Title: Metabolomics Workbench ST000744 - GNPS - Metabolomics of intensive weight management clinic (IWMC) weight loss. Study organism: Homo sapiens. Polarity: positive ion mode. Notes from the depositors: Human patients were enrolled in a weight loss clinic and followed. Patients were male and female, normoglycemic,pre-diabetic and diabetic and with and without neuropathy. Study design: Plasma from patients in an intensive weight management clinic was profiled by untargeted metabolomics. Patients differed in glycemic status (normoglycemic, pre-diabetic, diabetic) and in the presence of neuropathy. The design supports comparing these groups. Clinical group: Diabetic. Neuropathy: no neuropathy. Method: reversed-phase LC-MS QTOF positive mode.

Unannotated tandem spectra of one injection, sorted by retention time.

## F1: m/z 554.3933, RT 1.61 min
strong (>30%): 496.3395
medium (5-30%): 554.3923 184.0735 478.3279
weak (<5%): 104.1076

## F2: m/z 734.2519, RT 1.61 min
strong (>30%): 616.1758
medium (5-30%): 674.2336 734.2561
weak (<5%): 518.3190

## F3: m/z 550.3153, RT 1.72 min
strong (>30%): 533.2897 119.0841
medium (5-30%): 237.1652 309.1302 59.0625 279.1245 133.0633 491.2293 184.0741 435.1739 413.2004 297.1289 399.2228
weak (<5%): 135.0793 277.1802 235.1513 477.2165 175.0615 183.0392 228.9987

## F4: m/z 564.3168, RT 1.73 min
strong (>30%): 564.3195
medium (5-30%): 88.1132 547.2722 413.2002 477.2123 435.1698
weak (<5%): 340.2547 339.2491 133.0642 547.4276 119.0859 279.1194 229.0034 547.2459 546.9125 74.0979 529.4398 165.0378

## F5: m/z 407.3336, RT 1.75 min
strong (>30%): 239.1492 149.0201 301.1498
medium (5-30%): 347.1993 133.0923 89.0597 265.1981 301.1310 129.0959 347.1776 389.3303 155.0210 129.1060 57.0772 88.1185 87.0525
weak (<5%): 88.1101 155.0069 59.0615 57.0727

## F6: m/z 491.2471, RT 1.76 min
strong (>30%): 435.1713 229.0029
medium (5-30%): 183.0418 379.1057 165.0307
weak (<5%): 117.0101 147.0195 417.1530

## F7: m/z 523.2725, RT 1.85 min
strong (>30%): 184.0726 523.2686 505.3505
medium (5-30%): 185.0763 104.1077 59.0622 340.2896
weak (<5%): 105.1112 124.9996 521.6872 446.2790

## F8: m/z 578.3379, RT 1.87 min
strong (>30%): 578.3346
medium (5-30%): 88.1123 435.1724
weak (<5%): 491.2450 449.1484 517.1578 561.2701 298.2741 518.2484 520.3458 165.1213 183.0456 457.1920 319.1856 520.3920 518.2787 229.0024 576.5129 560.4835 516.2275 491.2216 417.1646

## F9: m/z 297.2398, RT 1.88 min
strong (>30%): 150.0270 149.0231 297.2415 280.1607
medium (5-30%): 206.0898 280.2612 205.0852
weak (<5%): 121.0282 122.0316 93.0351

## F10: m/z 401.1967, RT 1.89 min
strong (>30%): 401.1996
medium (5-30%): 341.1881 319.1986
weak (<5%): 281.1745 59.0616 342.1666 359.1998 360.2268 343.2863 341.1100 343.2170 81.0711 88.1130 240.2332

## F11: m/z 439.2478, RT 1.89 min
strong (>30%): 319.1942 439.2472
medium (5-30%): 379.2184
weak (<5%): 263.1286 320.1956 135.0797 207.1026 337.2039 305.1793 133.0636

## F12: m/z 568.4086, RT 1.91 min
strong (>30%): 510.3560
medium (5-30%): 568.4048 184.0735 492.3441

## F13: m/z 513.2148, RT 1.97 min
strong (>30%): 457.1513 513.2120
medium (5-30%): 184.0727
weak (<5%): 495.3549 186.0777 185.0744

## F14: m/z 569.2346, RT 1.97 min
strong (>30%): 511.3586
medium (5-30%): 569.2290 510.3537 184.0728 493.3479

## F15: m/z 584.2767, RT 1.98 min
strong (>30%): 584.2828
medium (5-30%): 567.4781 531.4443 549.4561 567.4527 407.3333 511.3575 487.1516 433.1978 489.2286
weak (<5%): 104.1066 449.1720 549.4224 184.0851 162.9429 123.1265 89.0638 445.1978

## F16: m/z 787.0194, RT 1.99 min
strong (>30%): 532.3382 787.0078
medium (5-30%): 473.2673 533.3342
weak (<5%): 491.2263 511.3643 521.8402 435.1660 548.3141

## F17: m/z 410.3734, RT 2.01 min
strong (>30%): 410.3693 178.1015 151.0727 393.3352 336.2624 248.1792 59.0635 88.1101 180.1089 132.1346 179.1021 238.1509 369.2286 165.0873 308.2323 293.2149 166.0872
medium (5-30%): 375.3191 374.3272 205.1172 177.0957 192.1130

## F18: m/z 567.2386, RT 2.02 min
strong (>30%): 567.2415
medium (5-30%): 59.0624
weak (<5%): 509.3812 507.3442 510.3673 507.2854 531.4646 532.4363 104.1026 485.1959 403.2927 526.2318 526.2485

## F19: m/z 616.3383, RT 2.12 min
strong (>30%): 616.3450 557.1648
medium (5-30%): 86.0717 498.1545
weak (<5%): 417.2504 599.2989 86.1016 581.4180 415.2787 599.4548

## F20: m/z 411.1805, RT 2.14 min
strong (>30%): 411.1823 133.0639
medium (5-30%): 296.1805 133.0847 304.6957 310.1760 310.1638 327.0852 105.0688 277.1016
weak (<5%): 59.0645 221.1418 394.3737 243.1093 119.0884 295.2650 375.3239 351.1654 177.1140 312.7269 215.1008 393.3261

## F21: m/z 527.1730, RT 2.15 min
strong (>30%): 527.1691 510.1882
medium (5-30%): 454.1281 457.1505 510.4074 327.1995 328.2069
weak (<5%): 471.1220 471.1017 224.0602 398.0595 336.1818 184.0727 223.0567 89.0594 509.1908 242.0618

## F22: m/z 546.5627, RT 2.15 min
strong (>30%): 487.2776 341.3024
medium (5-30%): 146.9814 363.2835
weak (<5%): 529.2648 529.3787 59.0616 184.0714 417.1609 529.2349 395.1870 86.0997

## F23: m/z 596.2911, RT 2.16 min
strong (>30%): 596.2884
medium (5-30%): 578.4859 318.1216 560.4772 88.1110 560.4666 578.4553 279.2279 536.1843 317.1867 298.2410 406.3761 405.3724 317.1224 561.4460 561.4929 555.2728 578.5031 392.3708
weak (<5%): 579.1633 561.5146 536.2170

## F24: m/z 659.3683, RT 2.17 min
strong (>30%): 659.3734 129.1013
medium (5-30%): 87.0540 599.3008 600.3503
weak (<5%): 639.4312 599.4321 128.1198 553.2839 539.0904 476.3443 460.2788 129.1446 598.3755

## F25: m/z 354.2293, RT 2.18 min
strong (>30%): 295.1952 354.2320
weak (<5%): 296.2075 296.1832 337.2660 336.2151 296.1940 337.2232 337.2388 313.2064

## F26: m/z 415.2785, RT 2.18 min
strong (>30%): 295.1947 415.2829
medium (5-30%): 355.2173 119.0855 313.2048
weak (<5%): 296.2020

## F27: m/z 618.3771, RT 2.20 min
strong (>30%): 618.3802
medium (5-30%): 88.1127
weak (<5%): 558.4513 531.2798 559.1552 397.1980

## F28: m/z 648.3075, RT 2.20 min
strong (>30%): 554.2650 588.3912 118.0429 648.3115
medium (5-30%): 588.4189 118.1241 118.0854 117.1003 531.2645 531.2924 184.0727 392.1662 310.1646 607.3870 571.3310 553.2584
weak (<5%): 301.2205 58.0690 451.1640 279.2269 612.3470 589.4130

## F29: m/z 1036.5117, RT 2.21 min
strong (>30%): 531.2758 1036.5063
medium (5-30%): 548.3073 548.2836 976.4582
weak (<5%): 547.2572 235.1464 119.0873 506.3430 411.1903 279.1278 976.3545 974.3621 954.5587 549.3248 976.2024 506.2531

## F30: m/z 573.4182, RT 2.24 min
strong (>30%): 573.4158
medium (5-30%): 453.1858
weak (<5%): 555.4296 513.3274 532.1658 541.4088 471.1928 513.1169 261.0481 317.1821 513.2448 541.3716 532.1840 295.1967 217.0463 537.4315 517.2816 513.0881 495.1867

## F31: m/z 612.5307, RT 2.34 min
strong (>30%): 577.4841 595.4936 559.4711
medium (5-30%): 435.3485 391.3565 525.3779 279.2307 405.3747 449.2585
weak (<5%): 375.3648 315.2534 403.3578 297.2420 421.3683 185.1175 524.3711 541.4703 552.3682 277.2180 463.3778 417.3370

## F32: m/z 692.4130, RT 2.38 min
strong (>30%): 675.3916 541.3155 295.1201 414.2701
medium (5-30%): 413.2708 523.3038 302.1424 184.0725 632.1825 545.2477 301.1375 632.2671 632.3004 485.2513 219.1725 407.2492 119.0849 634.4287
weak (<5%): 632.1482 563.2686 656.4222 634.2053

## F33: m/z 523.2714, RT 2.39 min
strong (>30%): 523.2746
medium (5-30%): 403.2150 59.0626 463.2224 505.4243
weak (<5%): 463.1471 184.0753 235.1487 331.1444 421.1986 469.3933 506.3713 463.3117 279.2361 506.3506 469.4145 321.2065 463.1302 223.1539 220.1245 479.2401

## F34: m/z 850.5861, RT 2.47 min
strong (>30%): 850.5938 546.3524
medium (5-30%): 465.2343 487.2785
weak (<5%): 568.3390 577.5298

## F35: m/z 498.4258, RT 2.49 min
strong (>30%): 498.4278
medium (5-30%): 285.1791 481.4037 284.1801 283.1753 133.0844
weak (<5%): 89.0610 372.9654 177.1119 135.0883 321.2094 240.1511 178.1138 480.4032 90.0642 134.0876 481.3447 223.1585 481.2928 445.3678 195.1254 239.1462

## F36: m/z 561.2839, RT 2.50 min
strong (>30%): 561.2841
weak (<5%): 59.0619 441.1694 441.1469 479.1926 543.4849 519.1865 543.4553

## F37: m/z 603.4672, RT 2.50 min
strong (>30%): 321.2103 603.4610
weak (<5%): 339.2156

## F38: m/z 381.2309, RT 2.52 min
strong (>30%): 321.2119
weak (<5%): 339.2170 322.2103

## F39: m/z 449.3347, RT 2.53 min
strong (>30%): 59.0627 449.3381 413.3347 389.2364 431.3603
medium (5-30%): 389.2022 434.2633 403.3463 88.1124
weak (<5%): 391.3291 191.1437 121.0981

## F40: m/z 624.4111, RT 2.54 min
strong (>30%): 615.9491 59.0613
medium (5-30%): 564.3364

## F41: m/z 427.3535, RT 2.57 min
strong (>30%): 427.3583
medium (5-30%): 165.0940 309.2072 383.1907 205.1221 409.3897 306.2325 59.0673 199.1414
weak (<5%): 367.1566 341.1519 307.2393 105.0331 177.0918 149.1270 137.0942 367.1797 307.2207 177.1303

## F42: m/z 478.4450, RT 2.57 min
strong (>30%): 478.4503 88.1130
medium (5-30%): 461.3641 460.1976 425.3520
weak (<5%): 443.3311 418.1996 167.9914 460.2234 88.0813

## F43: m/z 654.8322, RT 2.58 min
strong (>30%): 638.3102 637.3065 581.2444 582.2480
medium (5-30%): 525.1822 526.1864
weak (<5%): 337.0244 393.0858 469.1156

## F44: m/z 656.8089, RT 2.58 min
strong (>30%): 639.3121 637.3043 640.3144 583.2454
medium (5-30%): 656.8073 581.2436 654.3380 582.2498 584.2499 527.1884 638.3119
weak (<5%): 525.1823 526.1833 648.2892 337.0257 394.0967

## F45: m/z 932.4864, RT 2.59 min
strong (>30%): 637.3068 654.3323
medium (5-30%): 932.4746 581.2454

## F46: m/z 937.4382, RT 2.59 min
strong (>30%): 937.4453 659.2907 301.1416

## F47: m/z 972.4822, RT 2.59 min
strong (>30%): 637.3079 654.3334 972.4854
medium (5-30%): 638.3121 581.2448
weak (<5%): 655.3383

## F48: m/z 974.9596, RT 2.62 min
strong (>30%): 637.3049 659.2885 974.9614
medium (5-30%): 654.3311 638.3036 581.2390 660.2925
weak (<5%): 966.4467 966.9550 639.3027 655.3387 582.2452

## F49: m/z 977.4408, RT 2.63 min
strong (>30%): 659.2885 977.4380
medium (5-30%): 660.2954

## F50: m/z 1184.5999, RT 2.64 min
strong (>30%): 531.2751 1184.6046
medium (5-30%): 548.3000 637.3076 397.1998
weak (<5%): 654.3364 411.1833 119.0852

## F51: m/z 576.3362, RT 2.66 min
strong (>30%): 576.3348 531.2736
medium (5-30%): 119.0844 397.1996 263.1269 558.4420 279.1621 558.4669 411.1881 205.0834 280.1619
weak (<5%): 404.3867 133.0622 408.3372 462.3689 307.1224 206.0943 558.5035 383.2368 413.2877 83.0499 426.3415

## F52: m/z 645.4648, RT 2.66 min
strong (>30%): 645.4669
medium (5-30%): 637.3085 636.9550
weak (<5%): 581.2651 177.1120 133.0861 637.4390 637.4683 581.2307 221.1429 636.9370 367.2492 313.3148 585.1635 585.1957 89.0615 532.2577 357.3336 460.2861 397.2406 225.2610 603.4786

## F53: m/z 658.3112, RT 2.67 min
strong (>30%): 641.3184
medium (5-30%): 585.2551 584.2523 640.3156 638.3074 639.3157 528.1836 637.3047
weak (<5%): 529.1907 583.2540 582.2585 527.1789 639.2778

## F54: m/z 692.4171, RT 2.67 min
strong (>30%): 692.4243 675.3952
medium (5-30%): 563.2570 659.2833 119.0848
weak (<5%): 184.0708 633.4276 413.2683 660.2936 563.2812 657.3870 632.1667 648.4222 632.2692 133.0641 545.2555 414.2610 414.2817

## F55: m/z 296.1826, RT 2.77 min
strong (>30%): 149.0237
medium (5-30%): 279.1598 205.0863
weak (<5%): 121.0277

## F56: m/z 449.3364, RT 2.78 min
strong (>30%): 59.0625
medium (5-30%): 431.3427 431.3618 347.2135
weak (<5%): 88.1124 413.3385

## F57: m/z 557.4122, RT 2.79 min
strong (>30%): 557.4150
medium (5-30%): 548.9034 540.2621 133.0847
weak (<5%): 177.1121 549.4034 436.7716 89.0607 159.0789 313.3156 219.1780 484.2167 428.2662 549.4318 175.0184 221.1455 301.1504 85.1035 555.6400 265.1731 484.1912 160.0836

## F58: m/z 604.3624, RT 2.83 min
strong (>30%): 604.3638
medium (5-30%): 325.2708 74.0967 441.3235
weak (<5%): 326.2878 326.2728 568.4099 531.2902 455.3543 531.2666 184.0786 587.4171 119.0844 569.4283 73.0747 227.1201 59.0621 177.1119 299.1566 587.4702 326.3062 133.0636

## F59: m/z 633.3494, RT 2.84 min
strong (>30%): 633.3476
medium (5-30%): 59.0628 616.1721
weak (<5%): 102.1286 103.0863 616.1984 498.1403 571.1662 498.1581 353.1974 556.1723 573.1628 571.2039 103.1318 532.2838 615.1711 573.2920 119.0822 219.1541 618.1639 589.2367 531.2986

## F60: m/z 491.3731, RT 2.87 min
strong (>30%): 491.3730 482.8586
medium (5-30%): 177.1099 133.0854 89.0596 362.2254 474.3422 483.3625
weak (<5%): 456.3434 370.7335 435.1739 155.0988 221.1332 474.3079 459.2789 362.7207 309.1985 313.3130 199.1241 265.1743 221.1406 124.0810

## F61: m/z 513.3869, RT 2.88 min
strong (>30%): 513.3887 504.8715
medium (5-30%): 133.0846 384.2394 177.1129 89.0605 505.3712
weak (<5%): 392.7573 496.3596 505.3939 265.1667 221.1393 357.3341 309.1911 457.1555 313.3074 199.1260 453.1639 124.0794 240.2370 353.2204 243.1581

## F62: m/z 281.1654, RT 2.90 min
strong (>30%): 151.0282 150.0267 149.0228
medium (5-30%): 281.1635 207.0912 206.0913
weak (<5%): 121.0295 205.0867 123.0326 263.2375 122.0315 94.0379 93.0309 65.0409

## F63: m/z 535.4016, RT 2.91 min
strong (>30%): 526.8775 518.4499 414.9593 119.0831 256.9608 518.3792 526.9094 133.0906 527.3819 518.2266 434.1544 177.1086
medium (5-30%): 430.9679 89.0622
